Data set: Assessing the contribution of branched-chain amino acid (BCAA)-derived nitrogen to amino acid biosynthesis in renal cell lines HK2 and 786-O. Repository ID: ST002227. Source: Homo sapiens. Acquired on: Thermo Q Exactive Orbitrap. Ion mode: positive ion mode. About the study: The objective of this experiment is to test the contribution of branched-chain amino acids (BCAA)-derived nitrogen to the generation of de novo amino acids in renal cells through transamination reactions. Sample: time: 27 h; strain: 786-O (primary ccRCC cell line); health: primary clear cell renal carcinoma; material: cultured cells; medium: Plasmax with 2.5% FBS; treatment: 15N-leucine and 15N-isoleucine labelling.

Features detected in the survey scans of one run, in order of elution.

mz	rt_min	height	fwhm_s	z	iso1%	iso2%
311.025	8.84	2.1e5	9	-	-	-
427.153	8.84	1.8e5	27	-	-	-
446.167	8.84	1.6e5	30	-	-	-
264.158	8.84	1.5e5	108	-	-	-
143.081	8.84	1.3e5	104	-	-	-
121.062	8.84	1.3e5	11	-	-	-
146.081	8.84	1.3e5	39	-	-	-
323.159	8.84	1.2e5	26	-	-	-
458.021	8.84	1.2e5	5	-	-	-
147.168	8.84	1.0e5	46	-	-	-
174.112	8.84	9.5e4	20	-	-	-
596.214	8.84	8.7e4	13	-	-	-
98.060	8.84	8.6e4	25	-	-	-
88.075	8.86	7.4e5	14	-	-	-
193.094	8.86	4.3e5	20	-	-	-
406.131	8.86	3.6e5	24	1	16	-
161.092	8.86	2.7e5	18	-	-	-
103.955	8.86	2.7e5	95	-	-	-
233.062	8.86	2.6e5	16	-	-	-
386.124	8.86	2.3e5	16	-	-	-
212.064	8.86	2.0e5	19	-	-	-
463.978	8.86	1.7e5	8	-	-	-
331.152	8.86	1.1e5	10	-	-	-
79.021	8.86	1.1e5	93	-	-	-
129.127	8.86	1.0e5	30	-	-	-
447.159	8.86	8.4e4	9	-	-	-
297.147	8.86	7.9e4	13	-	-	-
381.072	8.88	7.9e5	13	-	-	-
385.128	8.88	7.3e5	18	-	-	-
212.086	8.88	3.4e5	28	-	-	-
316.981	8.88	3.2e5	11	-	-	-
322.153	8.88	2.1e5	37	-	-	-
89.059	8.88	1.3e5	112	-	-	-
610.973	8.88	1.2e5	4	-	-	-
144.993	8.88	8.9e4	8	-	-	-
100.039	8.88	8.6e4	6	-	-	-
236.915	8.88	8.5e4	20	-	-	-
445.163	8.90	8.8e5	30	-	-	-
169.985	8.90	8.6e5	32	-	-	-
212.127	8.90	2.3e5	27	-	-	-
256.165	8.90	2.0e5	117	-	-	-
567.010	8.90	1.8e5	19	-	-	-
306.180	8.90	1.7e5	97	-	-	-
528.069	8.90	1.6e5	6	-	-	-
446.065	8.90	1.6e5	14	-	-	-
452.393	8.90	1.6e5	137	-	-	-
232.040	8.90	1.6e5	30	-	-	-
310.112	8.90	1.6e5	16	-	-	-
234.064	8.90	1.3e5	29	-	-	-
588.992	8.90	1.1e5	24	-	-	-
120.078	8.90	1.1e5	11	-	-	-
212.177	8.90	1.1e5	20	-	-	-
158.117	8.90	8.9e4	16	-	-	-
172.116	8.92	9.2e5	125	-	-	-
98.984	8.92	7.5e5	25	-	-	-
506.087	8.92	2.9e5	20	-	-	-
141.138	8.92	2.8e5	38	-	-	-
120.061	8.92	1.7e5	18	-	-	-
423.181	8.92	1.6e5	24	-	-	-
229.118	8.92	1.5e5	41	-	-	-
178.107	8.92	1.3e5	8	-	-	-
308.090	8.92	1.0e5	35	-	-	-
714.006	8.92	9.2e4	16	-	-	-
147.080	8.92	8.8e4	75	-	-	-
246.133	8.92	8.6e4	80	-	-	-
279.158	8.94	4.5e5	128	-	-	-
196.080	8.94	3.8e5	36	-	-	-
320.242	8.94	2.4e5	117	-	-	-
392.286	8.94	1.2e5	103	-	-	-
382.199	8.94	9.7e4	14	-	-	-
344.227	8.94	9.4e4	25	-	-	-
288.252	8.97	7.7e5	138	-	-	-
130.159	8.97	4.8e5	34	-	-	-
145.985	8.97	4.6e5	90	-	-	-
240.170	8.97	1.6e5	99	-	-	-
670.042	8.97	1.5e5	15	-	-	-
252.048	8.97	1.2e5	29	-	-	-
166.143	8.97	1.1e5	65	-	-	-
125.984	8.97	1.1e5	8	-	-	-
115.075	8.97	9.2e4	69	-	-	-
225.122	8.97	8.7e4	32	-	-	-
111.044	8.97	8.3e4	15	-	-	-
398.032	8.99	5.9e5	16	-	-	-
194.117	8.99	4.8e5	118	-	-	-
126.017	8.99	3.8e5	10	-	-	-
248.112	8.99	2.4e5	18	-	-	-
545.028	8.99	2.3e5	18	-	-	-
126.015	8.99	1.8e5	15	-	-	-
244.117	8.99	1.4e5	90	-	-	-
112.120	8.99	1.2e5	103	-	-	-
400.027	8.99	9.5e4	8	-	-	-
270.147	8.99	8.9e4	28	-	-	-
484.105	9.01	8.0e5	14	1	15	11
143.048	9.01	6.5e5	18	-	-	-
108.011	9.01	5.3e5	16	-	-	-
359.091	9.01	5.3e5	16	-	-	-
523.046	9.01	4.3e5	15	-	-	-
127.021	9.01	4.1e5	15	-	-	-
213.094	9.01	3.2e5	36	-	-	-
245.079	9.01	2.1e5	14	-	-	-
